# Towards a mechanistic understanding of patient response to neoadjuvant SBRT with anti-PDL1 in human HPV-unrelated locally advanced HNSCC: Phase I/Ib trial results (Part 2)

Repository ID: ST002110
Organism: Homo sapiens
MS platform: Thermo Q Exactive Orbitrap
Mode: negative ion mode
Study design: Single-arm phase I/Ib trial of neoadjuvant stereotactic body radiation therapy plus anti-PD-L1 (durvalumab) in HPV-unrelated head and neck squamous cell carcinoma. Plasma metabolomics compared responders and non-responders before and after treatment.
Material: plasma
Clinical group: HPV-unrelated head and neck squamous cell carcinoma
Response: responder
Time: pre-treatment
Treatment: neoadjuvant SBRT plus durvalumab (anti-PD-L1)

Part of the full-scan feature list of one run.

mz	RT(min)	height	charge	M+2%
416.896	0.78	3.5e4	-	-
382.956	0.78	3.4e4	-	-
666.868	0.78	3.4e4	-	-
562.873	0.78	3.0e4	-	-
310.931	0.78	2.8e4	-	-
588.876	0.78	2.8e4	-	-
240.981	0.78	2.8e4	-	-
752.821	0.78	2.7e4	-	-
494.886	0.78	2.7e4	-	-
454.917	0.78	2.6e4	-	-
596.901	0.78	2.4e4	-	-
226.966	0.78	2.4e4	-	-
482.867	0.78	1.7e4	-	-
368.940	0.78	1.5e5	-	-
234.982	0.78	1.4e5	-	-
278.924	0.78	1.3e5	-	-
285.096	0.78	1.2e5	-	-
436.928	0.78	1.1e5	-	-
407.055	0.78	9.3e4	-	-
530.892	0.78	9.0e4	-	-
87.044	0.78	6.7e4	-	-
412.883	0.78	6.6e4	-	-
598.880	0.78	6.5e4	-	-
475.042	0.78	6.0e4	-	-
353.083	0.78	5.7e4	-	-
210.936	0.78	5.3e4	-	-
280.921	0.78	5.0e4	-	-
596.865	0.78	4.4e4	-	-
304.927	0.78	4.4e4	-	-
322.914	0.78	4.2e4	-	-
438.886	0.78	4.2e4	-	-
544.908	0.78	4.2e4	-	-
428.916	0.78	4.1e4	-	-
293.942	0.78	4.1e4	-	-
173.081	0.78	4.0e4	-	-
410.951	0.78	3.5e4	-	-
314.969	0.78	3.2e4	-	-
348.908	0.78	3.0e4	-	-
460.928	0.78	3.0e4	-	-
364.940	0.78	3.0e4	-	-
296.963	0.78	2.9e4	-	-
664.852	0.78	2.9e4	-	-
296.953	0.78	2.5e4	-	-
144.922	0.78	2.3e4	-	-
394.917	0.79	1.4e5	-	-
276.908	0.79	1.2e5	-	-
462.905	0.79	1.1e5	-	-
235.020	0.79	1.0e5	-	-
344.896	0.79	8.6e4	-	-
361.049	0.79	7.9e4	-	-
127.039	0.79	7.7e4	-	-
293.062	0.79	7.6e4	-	-
261.051	0.79	5.6e4	-	-
476.921	0.79	5.3e4	-	-
429.036	0.79	5.1e4	-	-
528.877	0.79	4.6e4	-	-
185.081	0.79	4.1e4	-	-
81.033	0.79	3.8e4	-	-
346.893	0.79	3.6e4	-	-
142.995	0.79	3.6e4	-	-
278.906	0.79	3.6e4	-	-
209.079	0.79	3.4e4	-	-
384.889	0.79	3.4e4	-	-
358.912	0.79	2.8e4	-	-
452.876	0.79	2.7e4	-	-
382.914	0.79	2.6e4	-	-
430.912	0.79	2.5e4	-	-
282.936	0.79	2.4e4	-	-
333.055	0.79	2.4e4	-	-
236.939	0.79	2.3e4	-	-
263.048	0.79	2.2e4	-	-
122.032	0.79	2.1e4	-	-
315.924	0.79	2.1e4	-	-
167.032	0.79	1.8e5	-	-
300.953	0.79	1.4e5	-	-
392.902	0.79	8.9e4	-	-
234.924	0.79	8.4e4	-	-
128.979	0.79	7.4e4	-	-
460.889	0.79	6.5e4	-	-
225.074	0.79	6.3e4	-	-
408.934	0.79	6.1e4	-	-
210.918	0.79	5.2e4	-	-
316.901	0.79	5.1e4	-	-
342.963	0.79	4.7e4	-	-
500.882	0.79	2.9e4	-	-
318.898	0.79	2.6e4	-	-
382.873	0.79	2.3e4	-	-
342.904	0.79	2.2e4	-	-
474.905	0.79	2.1e4	-	-
290.924	0.79	2.1e4	-	-
228.964	0.79	2.0e4	-	-
514.898	0.79	1.8e4	-	-
197.003	0.79	1.2e4	-	-
232.965	0.80	1.9e5	-	-
166.993	0.80	1.6e5	-	-
208.921	0.80	1.5e5	-	-
324.914	0.80	1.4e5	-	-
115.919	0.80	1.2e5	-	-
92.927	0.80	1.0e5	-	-
340.947	0.80	8.9e4	-	-
